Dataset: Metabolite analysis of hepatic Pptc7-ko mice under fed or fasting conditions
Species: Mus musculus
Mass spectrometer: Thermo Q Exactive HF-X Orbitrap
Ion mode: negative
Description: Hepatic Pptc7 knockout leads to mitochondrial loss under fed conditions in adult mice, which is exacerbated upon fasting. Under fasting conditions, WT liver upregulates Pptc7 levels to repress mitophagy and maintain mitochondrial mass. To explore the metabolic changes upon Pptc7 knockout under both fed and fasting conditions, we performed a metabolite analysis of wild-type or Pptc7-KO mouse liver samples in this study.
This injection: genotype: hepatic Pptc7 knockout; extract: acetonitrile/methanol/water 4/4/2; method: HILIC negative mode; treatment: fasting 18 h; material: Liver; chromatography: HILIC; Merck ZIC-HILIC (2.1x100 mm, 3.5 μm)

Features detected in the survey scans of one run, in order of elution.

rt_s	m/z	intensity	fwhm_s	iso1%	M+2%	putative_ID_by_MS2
30	271.0821	1.0e7	2	-	-
30	273.9670	9.6e6	2	-	-
30	82.9530	9.4e6	33	-	-
30	154.9464	8.8e6	5	-	-
30	116.9274	7.7e6	5	-	-
30	232.9785	7.2e6	5	-	-
30	665.2141	7.1e6	2	50	-
30	268.0139	7.0e6	3	-	-
30	254.9606	6.5e6	6	-	-
31	434.2368	2.4e8	3	27	3
31	678.4848	6.1e7	2	-	-
31	187.0062	5.1e7	4	9	4
31	676.4691	3.3e7	2	41	-
31	351.0540	1.3e7	3	17	-
31	385.2359	1.1e7	2	-	-
31	399.2204	8.9e6	2	-	-
31	308.1896	7.5e6	2	-	-
31	448.2733	6.8e6	5	26	-
31	507.1900	5.8e6	4	22	-
31	303.2326	3.9e8	3	21	2
31	432.2209	2.8e8	2	26	-
31	299.2013	2.3e8	2	22	-
31	388.2525	1.2e8	3	21	-
31	473.2174	7.9e7	2	30	-
31	410.2367	3.9e7	2	22	-
31	280.1221	3.8e7	2	-	-
31	331.2638	3.5e7	2	-	-
31	309.2795	2.8e7	2	-	-
31	695.4527	1.9e7	2	-	-
31	390.2687	1.7e7	2	-	-
31	656.5010	1.5e7	2	41	-
31	351.2204	1.2e7	3	-	-
31	267.1136	1.2e7	2	-	-
31	239.1284	1.0e7	2	-	-
31	436.2515	9.0e6	2	-	-
31	456.2023	6.9e6	2	-	-
31	412.2531	6.2e6	2	-	-
31	363.2516	6.1e6	2	-	-
32	327.2326	1.5e9	2	24	2	FA 22:6, C22H32O2 [M-H]-
32	279.2326	6.2e8	2	20	-
32	281.2482	5.9e8	2	19	-
32	301.2170	4.0e8	3	21	-
32	386.2368	1.9e8	2	21	-
32	283.2638	1.4e8	2	20	-
32	329.2482	1.2e8	2	25	-
32	356.1897	9.1e7	2	20	-
32	362.2367	5.6e7	2	23	-
32	360.2211	4.8e7	2	22	-
32	384.2211	4.6e7	2	18	-
32	408.2209	4.0e7	2	18	-
32	305.2483	2.9e7	2	-	-
32	382.2055	2.1e7	2	24	-
32	400.2160	1.4e7	3	-	-
32	307.2638	1.1e7	2	-	-
32	248.1322	9.1e6	2	-	-
32	208.1006	8.4e6	2	-	-
32	409.2369	8.4e6	2	-	-
32	228.0000	8.2e6	3	-	-
32	654.4847	7.6e6	2	-	-
32	269.2484	6.7e6	2	-	-
32	318.0107	6.4e6	2	-	-
32	273.9848	5.4e8	3	8	8	C9H8NO5S2-
32	255.2327	3.8e8	2	19	-
32	172.9905	9.4e7	4	7	4	C6H6O4S [M-H]-
32	332.1896	7.9e7	2	17	-
32	253.2170	7.5e7	2	17	-
32	358.2053	6.9e7	2	19	-
32	354.1740	6.6e7	2	19	-
32	277.2170	6.4e7	2	20	-
32	330.1741	6.2e7	2	17	-
32	251.2013	2.0e7	2	-	-
32	334.2053	1.9e7	2	13	-
32	225.1855	1.9e7	3	-	-
32	227.2011	1.5e7	2	-	-
32	275.2011	1.0e7	2	-	-
32	513.2885	8.9e6	4	31	-
32	344.1893	8.8e6	2	-	-
32	398.2002	6.8e6	2	-	-
32	325.2172	6.7e6	2	-	-
32	406.2054	6.5e6	2	-	-
32	375.2204	5.8e6	2	-	-
33	223.1697	1.4e7	2	-	-
33	297.2429	7.3e6	3	-	-
33	352.1583	7.0e6	3	-	-
33	344.1532	7.0e6	3	-	-
33	249.1856	6.7e6	3	-	-
33	199.1696	6.1e6	3	-	-
33	112.9845	5.0e9	3	2	-
33	226.9779	1.8e8	3	5	-
33	248.9600	1.8e8	2	4	-
33	68.9946	8.7e7	3	-	-
33	150.0009	6.1e7	2	9	-
33	384.9346	2.3e7	2	-	-
33	154.9727	2.1e7	2	-	-
33	520.9095	1.2e7	2	-	-
33	197.9624	1.1e7	3	-	-
33	264.9340	1.1e7	2	-	-
33	372.1847	9.4e6	3	-	-
33	395.2431	7.9e6	2	-	-
33	328.1585	6.3e6	3	-	-
34	736.5189	3.2e7	2	46	-
34	321.0433	2.9e7	2	14	-
34	202.0536	1.3e7	2	-	-	C8H12NO3S-
34	304.1583	8.8e6	3	-	-
34	492.2783	8.2e6	3	25	-
34	212.0050	6.1e6	3	-	-
34	512.2683	7.5e8	2	29	-
34	498.2893	5.9e8	2	-	-
34	817.5027	6.0e7	2	-	-
34	865.5021	4.3e7	2	51	-
34	820.5207	1.7e7	2	-	-
34	529.2837	1.1e7	2	-	-
34	129.0547	9.8e6	3	-	-
34	200.9888	7.0e6	2	-	-
34	653.3031	5.8e6	2	-	-
35	242.1758	1.9e7	2	-	-
35	293.1757	7.0e6	2	-	-
35	239.1649	5.8e6	2	-	-
35	297.1340	7.1e7	3	-	-	C15H21O6-
35	357.1551	2.1e7	2	-	-	C17H25O8-
35	619.2885	9.6e6	2	30	9
35	596.2876	6.8e6	5	25	-
35	411.1269	5.6e6	3	19	-
36	119.0339	1.3e7	60	5	-
37	141.0159	9.4e7	5	4	1
37	194.9879	1.3e7	9	-	-
38	197.9625	1.0e7	8	3	-
38	146.9650	3.4e7	10	-	-
39	762.5080	2.6e7	9	50	-	PE 38:6, C43H74NO8P [M-H]-
39	885.5495	1.7e7	6	54	18
39	764.5212	1.0e7	7	-	-
39	766.5393	1.0e7	6	-	-
39	788.5233	9.9e6	7	52	-	PE 40:7, C45H76NO8P [M-H]-
39	834.5288	8.8e6	6	49	17
39	738.5077	6.8e6	7	47	-	PE 36:4, C41H74NO8P [M-H]-
39	790.5382	6.0e6	7	44	16
40	113.0060	6.8e6	5	17	-
41	273.9847	7.0e7	4	9	9	C9H8NO5S2-
42	112.9845	1.4e9	5	2	-
42	68.9946	1.9e7	5	-	-
43	321.0437	1.1e7	4	21	6
44	200.9890	7.2e6	4	-	-
46	156.9447	1.4e7	4	2	11
47	499.3071	7.9e6	5	32	-
48	89.0233	9.4e6	59	-	-
49	172.9571	2.7e7	56	-	-
49	501.3221	6.2e6	3	35	5
49	154.9464	5.7e6	56	-	-
52	232.8588	1.6e7	5	3	13
54	229.0574	1.2e7	3	7	-	C7H9N4O5-
57	360.1297	1.1e7	4	18	4
57	163.0603	8.9e6	4	6	-	C6H11O5-
58	297.1341	1.3e8	4	16	2	C15H21O6-
58	357.1552	3.8e7	3	19	3	C17H25O8-
59	124.9903	1.4e7	7	2	5
62	242.1758	1.1e7	15	14	-
64	134.0462	6.4e6	17	7	-
65	496.2736	9.2e6	13	30	-
66	129.0547	1.9e7	10	7	-
66	153.9806	1.2e7	7	3	5
68	241.0826	8.9e6	8	11	-
68	304.0784	5.7e6	8	11	-
70	196.0278	6.2e6	20	-	-
71	111.0189	2.5e7	8	5	-
72	82.9531	2.7e7	5	-	-
72	84.9501	9.0e6	6	-	-
76	126.9040	5.6e6	4	-	-
79	110.9570	3.0e7	6	1	9
80	512.2685	4.6e7	27	-	-
81	110.9747	2.6e7	6	1	4
84	513.2716	1.3e7	26	-	-
85	212.0017	1.6e8	5	8	5	C8H6NO4S-
86	194.0121	7.8e6	15	6	5	C5H8NO5S-
90	498.2895	6.6e7	18	29	3
92	210.0072	1.2e7	14	6	-	C5H8NO6S-
94	279.9952	7.8e6	5	8	9	C8H10NO6S2-
95	143.9905	9.1e6	41	2	-
95	244.8968	8.8e6	7	-	-
96	146.9650	8.2e7	36	0	-
96	290.0628	7.7e6	13	11	-
100	510.2527	7.4e6	19	28	-
100	227.0669	6.7e6	17	9	-	deoxyuridine, C9H12N2O5 [M-H]-
104	140.9676	1.9e7	5	3	9	C2H5O3S2-
109	156.9625	7.5e7	6	3	9
109	106.9798	8.2e6	8	-	-
114	101.0234	2.4e7	14	5	-
115	131.0703	1.1e7	17	7	-	C6H11O3-
116	514.2842	1.0e8	23	29	-
116	121.0284	8.2e6	11	9	-
118	351.2176	6.9e6	8	20	-
119	210.0436	8.9e6	10	7	4	C6H12NO5S-
120	512.2686	4.6e7	12	29	-
128	405.2644	1.5e7	8	26	-
128	885.5497	6.8e6	20	52	17
129	117.0547	8.4e7	17	6	-	C5H9O3-
132	116.9275	1.8e7	26	-	-
134	361.2018	6.8e6	9	23	-
134	283.2640	1.5e7	32	20	3
134	172.0971	1.4e7	29	9	-
134	294.8878	6.9e6	14	-	-
